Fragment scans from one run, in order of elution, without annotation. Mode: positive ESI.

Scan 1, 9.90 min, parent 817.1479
mass	height (%)
812.6738	7
799.7202	26
603.5291	24
601.5100	50
599.4949	19
577.5455	9
577.5162	35
575.5117	46
573.4892	34
549.5148	23
545.4572	14
534.5251	9
521.4464	13
519.4460	100
495.4536	9
495.4291	9
262.2570	24
184.0740	14

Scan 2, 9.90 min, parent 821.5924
mass	height (%)
804.7082	32
604.5288	64
603.5239	72
602.5238	26
578.5093	18
577.5094	26
576.5005	43
575.4927	39
574.4902	19
550.4813	22
549.4767	30
548.4700	47
547.4651	36
524.4679	68
523.4639	98
522.4553	100
521.4488	78
520.4434	39

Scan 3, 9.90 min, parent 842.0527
mass	height (%)
824.6620	10
823.6757	100
613.5018	12
613.4816	18
601.5226	14
599.4941	12
589.5211	5
559.5698	11
558.5459	21
547.4794	21
543.4441	5
520.4407	10
266.2752	5
264.2726	6
264.2489	5
263.2594	25
262.2527	29

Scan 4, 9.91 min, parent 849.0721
mass	height (%)
831.7249	63
827.7073	6
603.5168	55
602.5130	58
601.5110	47
600.5063	11
599.5005	25
577.5024	9
576.4986	12
575.4983	16
573.4854	17
551.4857	62
550.4825	100
549.4783	83
548.4741	45
547.4687	37
545.4526	14
263.2378	10

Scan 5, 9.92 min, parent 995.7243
mass	height (%)
995.7122	76
978.8207	10
978.7577	13
977.8248	9
960.8309	6
921.7274	5
907.7505	16
674.5297	17
673.5172	17
672.5058	5
650.5373	17
650.5142	13
649.5132	17
648.5081	24
647.5203	6
647.4923	5
195.0380	100
116.9704	11

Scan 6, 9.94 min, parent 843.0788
mass	height (%)
827.7181	11
825.6968	32
807.6917	9
653.5435	7
625.5171	24
603.5336	20
599.4962	26
597.4845	18
577.5188	12
575.5038	63
569.4549	41
547.4688	22
545.4554	34
543.4344	10
523.4703	14
521.4539	16
495.4404	100
313.2501	7

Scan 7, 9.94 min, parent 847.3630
mass	height (%)
829.7164	49
603.5302	8
602.5182	8
601.5081	70
600.5074	54
599.4998	11
577.5081	7
576.5046	7
575.4915	14
574.4894	10
573.4816	12
572.4754	6
551.4952	7
550.4874	14
549.4767	100
548.4750	91
547.4684	44
546.4598	11

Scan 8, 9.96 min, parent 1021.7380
mass	height (%)
1021.7380	60
195.0363	100
116.9693	5

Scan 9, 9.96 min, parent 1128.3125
mass	height (%)
1128.3132	100
1111.3126	1
1111.2672	3
577.1389	3
503.1082	5
429.0892	18
415.0366	2
369.1256	1
355.0699	18
341.0195	5
326.9641	1
295.1063	1
281.0519	7
266.9938	4
239.0953	1
221.0865	6
207.0370	4

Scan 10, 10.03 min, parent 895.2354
mass	height (%)
879.7429	98
877.7275	35
649.5161	20
623.5040	30
621.5416	16
621.4921	42
603.5415	13
601.5146	13
599.5027	80
597.4891	45
593.5093	18
579.5369	28
577.5179	19
575.4985	41
573.4866	42
549.4884	100
547.4727	55
311.2425	11

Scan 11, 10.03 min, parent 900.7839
mass	height (%)
900.7813	100
883.7546	32
882.7504	3
865.7437	3
605.5294	2
604.5225	4
603.5153	28
602.5120	45
601.5079	34
600.5035	15
599.4979	5

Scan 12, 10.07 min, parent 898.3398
mass	height (%)
880.7466	42
862.7373	4
602.5214	18
601.5175	11
600.5066	100
599.5031	49
598.4926	15
597.4879	8
576.5059	11
575.5027	6

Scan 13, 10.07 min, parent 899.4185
mass	height (%)
882.7449	6
881.7510	55
863.7429	5
603.5271	18
602.5179	25
601.5089	100
600.5059	85
599.5007	42
598.4899	12
597.4899	4
577.5120	8
576.5048	10
575.5028	6

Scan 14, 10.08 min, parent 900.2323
mass	height (%)
882.7562	74
881.7457	4
864.7379	6
626.5132	4
604.5268	17
603.5286	21
602.5147	94
601.5110	100
600.5059	62
599.4975	30
598.4870	6
578.5124	14
577.5096	15
576.5073	11
575.5076	6
263.2356	6

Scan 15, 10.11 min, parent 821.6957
mass	height (%)
804.7155	4
604.5376	16
603.5338	6
578.5209	6
576.5071	100
575.5031	47
550.4902	11
549.4874	6
548.4757	97
547.4723	54
524.4757	78
523.4725	51
522.4600	18
521.4565	11
520.4449	8
519.4397	4
263.2376	5

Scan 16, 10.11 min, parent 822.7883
mass	height (%)
805.7194	5
605.5412	15
604.5377	10
579.5264	5
577.5106	100
576.5070	80
575.5042	20
551.4940	11
550.4905	10
549.4797	96
548.4761	87
547.4722	26
525.4791	70
524.4762	77
523.4695	40
522.4603	16
521.4517	12
520.4434	6

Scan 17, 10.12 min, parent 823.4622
mass	height (%)
605.5436	12
604.5399	7
579.5187	8
578.5154	22
577.5087	100
576.5049	66
575.5210	6
575.4973	14
551.5010	11
550.4822	27
549.4773	94
548.4761	65
547.4719	23
525.4777	64
524.4736	71
523.4692	33
522.4628	19
521.4572	9

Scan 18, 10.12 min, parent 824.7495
mass	height (%)
824.7531	100
607.5452	2
606.5569	4
579.5133	11
578.5137	22
577.5125	10
576.5068	6
552.4929	3
551.4875	11
550.4823	16
549.4800	11
548.4847	4
527.4916	8
526.4833	14
525.4794	16
524.4729	7
523.4582	3
522.4503	2

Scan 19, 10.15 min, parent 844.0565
mass	height (%)
829.7322	100
601.5187	90
587.4698	32
575.4973	16
573.4815	31
549.4926	71
547.4849	51
499.4562	19
375.3617	34
262.2504	21
135.1246	10

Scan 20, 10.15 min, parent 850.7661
mass	height (%)
850.7676	100
833.7385	5
605.5295	7
604.5263	10
603.5225	6
602.5197	2
579.5185	7
578.5098	7
577.5068	14
576.4976	17
575.4952	7
574.4946	2
553.5024	8
552.4958	16
551.4906	17
550.4847	11
549.4799	7
548.4755	4

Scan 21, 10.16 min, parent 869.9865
mass	height (%)
615.4901	5
613.4900	63
613.4707	11
612.6098	16
600.5027	16
587.4818	10
575.5072	100
573.5018	41
548.4788	15
543.4031	15
523.4814	5
393.3815	38
277.2169	16
265.2802	7
264.2704	26
262.2538	17

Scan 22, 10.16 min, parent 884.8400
mass	height (%)
867.7395	27
866.8329	9
855.7412	24
837.7266	11
625.5193	10
601.5152	60
599.5004	100
597.4881	9
589.5182	18
587.5004	60
585.4902	12
577.5146	13
576.5214	11
575.5005	77
573.4857	49
563.5038	23
337.2744	10
263.2360	15

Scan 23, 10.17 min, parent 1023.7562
mass	height (%)
1023.7532	72
195.0362	100
134.9797	5
116.9694	14

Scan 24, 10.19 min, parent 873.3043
mass	height (%)
855.7442	24
601.5182	13
599.5029	67
577.5179	4
575.5029	100
573.4880	15
263.2368	4

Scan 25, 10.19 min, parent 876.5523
mass	height (%)
874.7758	5
859.7567	17
858.7837	6
858.7515	19
604.5305	10
603.5196	30
602.5128	52
601.5134	55
600.5135	19
599.5021	61
579.5189	31
578.5142	73
577.5108	70
576.5035	55
575.5013	100
573.4874	13
313.2722	5
263.2389	7

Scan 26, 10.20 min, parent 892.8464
mass	height (%)
892.8467	100
890.0024	1
878.7195	3
614.6143	1
612.6069	18
610.6556	1
577.5159	2
392.3890	1
262.2523	17

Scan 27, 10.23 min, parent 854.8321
mass	height (%)
854.8293	100
601.5222	4
600.6213	2
598.6257	1
598.5898	16
264.2656	1
262.2743	2
262.2529	16

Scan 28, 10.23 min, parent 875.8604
mass	height (%)
858.7532	58
840.7432	5
604.5272	5
603.5264	6
602.5131	58
601.5091	63
600.5049	32
599.5032	6
580.5250	4
579.5250	7
578.5131	78
577.5098	100
576.5050	64
575.4994	23
574.4891	5

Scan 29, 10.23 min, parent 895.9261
mass	height (%)
881.8086	8
881.7566	100
877.7034	6
615.4874	28
614.6088	13
613.6022	22
613.4645	10
612.6363	6
601.5257	23
599.5027	48
598.5005	8
543.4836	7
543.4615	9
525.4764	12
265.2742	19
264.2672	25
263.2526	6
262.2538	12

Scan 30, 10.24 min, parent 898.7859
mass	height (%)
898.7802	56
895.9319	10
881.7534	100
863.7452	21
603.5266	9
602.5597	11
602.3351	6
601.9840	14
601.5141	82
600.5393	14
599.4990	100
575.5005	6
339.2885	12
337.2730	11
265.2516	7
263.2361	15
261.2210	6
245.2257	6

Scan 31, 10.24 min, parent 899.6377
mass	height (%)
882.7603	58
881.7571	14
864.7509	6
604.5369	6
603.5327	6
602.5206	89
601.5170	100
600.5060	71
599.5020	70
263.2371	6

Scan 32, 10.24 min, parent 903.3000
mass	height (%)
899.8019	6
885.7643	25
882.7631	14
867.7605	5
605.5336	29
604.5276	48
603.5253	53
602.5190	100
601.5140	73
600.5056	57
599.5005	32
265.2499	5
264.2406	4
263.2382	5

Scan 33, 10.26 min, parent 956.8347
mass	height (%)
939.8495	24
939.7868	18
938.7471	12
938.6952	24
881.7869	18
881.7564	41
653.5440	15
651.5460	10
601.5516	24
601.5139	100
599.5225	24
599.4845	10
563.5037	28
561.4907	19
313.2463	10
102.1388	10
102.1278	21
102.0936	51

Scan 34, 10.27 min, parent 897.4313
mass	height (%)
881.7604	20
880.7440	12
879.7424	17
624.5004	18
623.5051	37
605.5560	8
601.5189	51
600.5035	13
599.5029	53
577.5192	76
575.5029	12
552.5039	26
551.5021	100
549.4864	86
523.4727	56
521.4612	8
313.2742	7
239.2386	9

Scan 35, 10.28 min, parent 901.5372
mass	height (%)
884.7678	25
883.7654	38
605.5414	6
604.5294	34
603.5257	100
602.5215	95
601.5128	83
600.5071	47
599.5027	15

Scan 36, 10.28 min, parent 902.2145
mass	height (%)
884.7684	62
866.7592	5
606.5444	5
605.5427	7
604.5291	80
603.5256	100
602.5179	98
601.5113	71
600.5063	31
599.5004	7

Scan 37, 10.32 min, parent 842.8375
mass	height (%)
842.8328	100
825.7177	3
614.6201	18
599.5261	4
599.4933	9
597.4797	2
586.5858	6
551.5052	8
551.4871	3
545.4589	8
523.4747	23
495.4381	2
415.3821	2
392.3935	4
264.2698	33

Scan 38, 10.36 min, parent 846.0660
mass	height (%)
601.5101	10
600.4981	100
589.4720	15
575.5146	20
573.4843	5
563.4904	10
548.4817	85
547.4723	43
95.0895	14

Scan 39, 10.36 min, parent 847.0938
mass	height (%)
829.7204	15
603.5471	5
601.5215	67
577.5178	13
575.5024	70
573.4863	67
551.5016	18
549.4878	100
547.4716	70
263.2372	5

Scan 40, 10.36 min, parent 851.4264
mass	height (%)
833.7515	5
605.5374	10
604.5354	7
579.5255	10
578.5162	19
577.5110	100
576.5065	76
575.5036	21
553.5121	35
552.5063	36
551.4976	33
550.4912	19
549.4818	9

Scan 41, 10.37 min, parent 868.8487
mass	height (%)
868.8466	100
853.7586	5
853.7209	10
630.6296	1
614.6306	2
612.6330	2
612.6054	17
573.4894	1
392.3969	1
262.2546	15

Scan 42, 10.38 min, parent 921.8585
mass	height (%)
665.4312	21
641.6409	100
640.6407	5
639.6299	20
639.4185	31
624.5144	20
615.6399	5
615.5436	63
612.6126	5
600.5090	15
599.5214	47
577.5248	5
264.2816	7
263.2606	21
262.2604	8
262.2516	30

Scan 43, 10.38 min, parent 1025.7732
mass	height (%)
1025.7767	70
651.5356	16
627.5278	13
625.5181	22
603.5329	45
601.5124	13
575.4982	19
339.2883	11
195.0369	100
116.9701	6

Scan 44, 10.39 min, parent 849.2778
mass	height (%)
603.5338	6
577.5161	8
575.5028	100
551.5027	46
549.4875	12

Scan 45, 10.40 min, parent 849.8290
mass	height (%)
604.5375	9
578.5211	9
577.5176	5
576.5068	100
575.5032	58
552.5067	51
551.5032	31
550.4913	13
549.4871	7
548.4745	4

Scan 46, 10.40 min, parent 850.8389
mass	height (%)
605.5414	6
604.5369	5
579.5232	7
578.5232	6
577.5109	100
576.5076	90
575.5031	26
553.5106	42
552.5071	42
551.4999	23
550.4921	11
549.4824	6

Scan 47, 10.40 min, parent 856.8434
mass	height (%)
856.8517	88
838.7513	9
605.5437	7
600.6075	15
600.5106	10
579.5259	11
578.5132	5
577.5076	100
576.5088	78
575.5280	5
575.4999	27
553.5059	60
552.5038	39
551.4995	24
550.4960	10
313.2737	6
264.2685	11
239.2419	6

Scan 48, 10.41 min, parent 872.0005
mass	height (%)
857.7410	25
854.7542	9
615.6248	100
615.5007	12
614.6253	44
601.5223	48
600.5008	11
599.5116	20
598.4918	10
589.4726	13
587.5802	12
575.5101	26
575.4863	8
574.5166	18
574.4922	12
573.4854	14
265.2717	57
264.2701	99

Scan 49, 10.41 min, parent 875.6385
mass	height (%)
858.7634	19
604.5379	7
603.5339	4
602.5228	100
601.5196	61
578.5225	82
577.5191	57
576.5071	90
575.5035	61
263.2379	4

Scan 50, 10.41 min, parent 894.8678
mass	height (%)
894.8666	78
879.7399	100
612.6241	4
612.6017	8
601.5204	5
599.5148	5
577.5200	5
264.2701	5
262.2521	6

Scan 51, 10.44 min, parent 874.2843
mass	height (%)
872.0020	4
857.7576	24
603.5332	7
601.5197	98
577.5185	100
575.5041	97
263.2372	4

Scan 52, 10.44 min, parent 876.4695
mass	height (%)
859.7665	7
858.7621	14
604.5365	5
603.5266	30
602.5235	100
601.5189	44
579.5259	23
578.5231	86
577.5170	62
576.5077	87
575.5031	41

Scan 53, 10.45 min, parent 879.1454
mass	height (%)
861.7747	24
606.5428	4
605.5315	65
604.5285	91
603.5229	65
602.5233	20
581.5322	39
580.5286	73
579.5219	94
578.5155	100
577.5099	62
576.5066	25
575.5075	6

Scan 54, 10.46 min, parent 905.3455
mass	height (%)
887.7932	31
869.7745	4
623.5020	6
607.5463	31
606.5457	53
605.5372	91
604.5316	100
603.5252	67
602.5210	33
601.5189	14

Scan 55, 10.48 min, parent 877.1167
mass	height (%)
874.0107	5
859.7659	24
605.5396	5
603.5262	100
602.5232	80
601.5193	22
579.5255	76
578.5226	73
577.5123	100
576.5073	76
575.5027	27

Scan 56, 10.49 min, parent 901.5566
mass	height (%)
884.7772	15
883.7741	12
604.5379	39
603.5338	76
602.5226	51
601.5187	100
600.5071	11
599.5033	20

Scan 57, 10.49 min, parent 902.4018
mass	height (%)
884.7784	24
628.5381	5
604.5383	82
603.5352	43
602.5229	100
601.5197	51
600.5079	22
599.5038	11

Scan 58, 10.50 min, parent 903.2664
mass	height (%)
885.7813	32
629.5412	6
628.5380	4
605.5413	71
604.5381	66
603.5273	100
602.5229	76
601.5153	42
600.5065	18
599.5024	5

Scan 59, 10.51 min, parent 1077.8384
mass	height (%)
909.7881	6
653.5493	13
629.5471	19
627.5309	18
603.5313	12
601.5142	12
599.5041	10
577.5172	14
195.0370	100
116.9694	7

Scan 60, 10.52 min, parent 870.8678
mass	height (%)
870.8615	100
853.7201	3
614.6212	21
614.4845	2
603.5365	6
599.5016	7
597.4908	2
591.5383	1
589.5189	11
577.5167	3
575.5030	12
573.4852	9
565.5192	8
563.5003	8
561.4821	2
392.3900	1
264.2684	24
263.2441	2

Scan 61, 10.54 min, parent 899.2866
mass	height (%)
881.7522	13
616.6281	11
615.6256	7
615.5327	7
614.6133	11
613.6097	8
603.5331	12
601.5174	100
599.5026	35
591.5312	41
589.5165	46
587.5085	4
577.5181	9
575.4938	10
265.2731	9
264.2682	12
263.2559	11
262.2527	16

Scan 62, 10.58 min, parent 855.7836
mass	height (%)
853.0176	6
850.7798	5
605.5507	14
599.5002	16
581.5348	10
580.5298	7
579.5249	11
577.5164	100
573.4836	5
555.5099	4
551.5015	80
549.4851	20
313.2722	5
265.2539	9
239.2368	12

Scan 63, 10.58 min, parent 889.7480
mass	height (%)
872.7874	17
855.7370	14
616.5367	36
615.5364	19
604.5420	12
603.5324	10
602.5224	65
601.5184	22
592.5378	100
591.5353	40
590.5195	70
589.5190	35
588.5075	9
578.5234	8
577.5165	5
576.5026	32
575.5052	18

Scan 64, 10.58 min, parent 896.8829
mass	height (%)
896.8837	100
879.7428	16
861.7191	8
640.6516	4
616.5361	3
614.6524	2
614.6229	8
612.6122	9
601.5297	3
601.5073	5
599.5521	2
599.4999	40
597.5016	3
589.5171	2
575.5073	3
264.2704	6
263.2389	2
262.2519	13

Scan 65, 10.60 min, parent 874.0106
mass	height (%)
856.8000	9
856.7424	43
838.7363	5
602.5246	17
601.5189	4
600.5084	67
599.5016	29
577.5197	12
576.5050	100
575.4998	43
574.4859	12
573.4811	9
313.2779	4
263.2391	4

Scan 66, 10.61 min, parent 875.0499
mass	height (%)
857.7574	13
603.5352	9
601.5192	100
577.5181	91
575.5029	95

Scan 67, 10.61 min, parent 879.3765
mass	height (%)
861.7813	6
606.5507	5
605.5419	84
604.5378	67
603.5342	16
581.5409	13
580.5368	20
579.5266	100
578.5229	95
577.5161	49
576.5054	18
575.5046	7

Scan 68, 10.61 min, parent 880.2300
mass	height (%)
862.7891	5
606.5446	66
605.5424	68
604.5386	31
603.5367	4
582.5439	10
581.5410	15
580.5308	79
579.5275	100
578.5214	71
577.5135	32
576.5079	10

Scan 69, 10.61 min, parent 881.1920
mass	height (%)
863.7848	8
607.5488	50
606.5432	82
605.5417	51
604.5395	18
583.5461	11
582.5463	15
581.5338	73
580.5273	100
579.5242	86
578.5197	53
577.5145	20
576.5081	6

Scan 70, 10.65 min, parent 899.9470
mass	height (%)
882.7632	42
864.7521	4
604.5418	4
603.5334	26
602.5223	100
601.5184	47
600.5051	64
599.5035	31
579.5339	17
578.5264	6
577.5177	23
575.5024	18
263.2381	4

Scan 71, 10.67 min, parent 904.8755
mass	height (%)
901.9542	6
887.7977	30
869.7877	5
631.5582	9
630.5544	7
607.5559	56
606.5536	62
605.5418	100
604.5373	97
603.5280	89
602.5228	70
601.5195	28
577.5121	5
576.5074	5
265.2527	4

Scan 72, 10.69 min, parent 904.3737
mass	height (%)
886.7948	12
630.5548	5
606.5546	60
605.5510	31
604.5385	100
603.5355	54
602.5239	67
601.5197	33

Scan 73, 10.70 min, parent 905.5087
mass	height (%)
888.7982	4
887.8009	10
631.5562	4
608.5590	13
607.5573	49
606.5504	62
605.5425	100
604.5375	82
603.5286	73
602.5228	45
601.5198	12

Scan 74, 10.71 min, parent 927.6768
mass	height (%)
910.7951	49
654.5527	37
653.5503	18
630.5556	17
629.5480	14
628.5394	27
627.5334	19
626.5241	37
625.5184	22
606.5539	23
605.5519	15
604.5356	9
602.5264	9
600.5068	8
580.5391	100
579.5340	72
578.5223	10
313.2539	11

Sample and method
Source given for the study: Homo sapiens/Rattus norvegicus
Method: QTOF positive mode
Dataset: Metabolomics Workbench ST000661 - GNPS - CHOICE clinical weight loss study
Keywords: Metabolomics Workbench, ST000661, MS analysis
Accession: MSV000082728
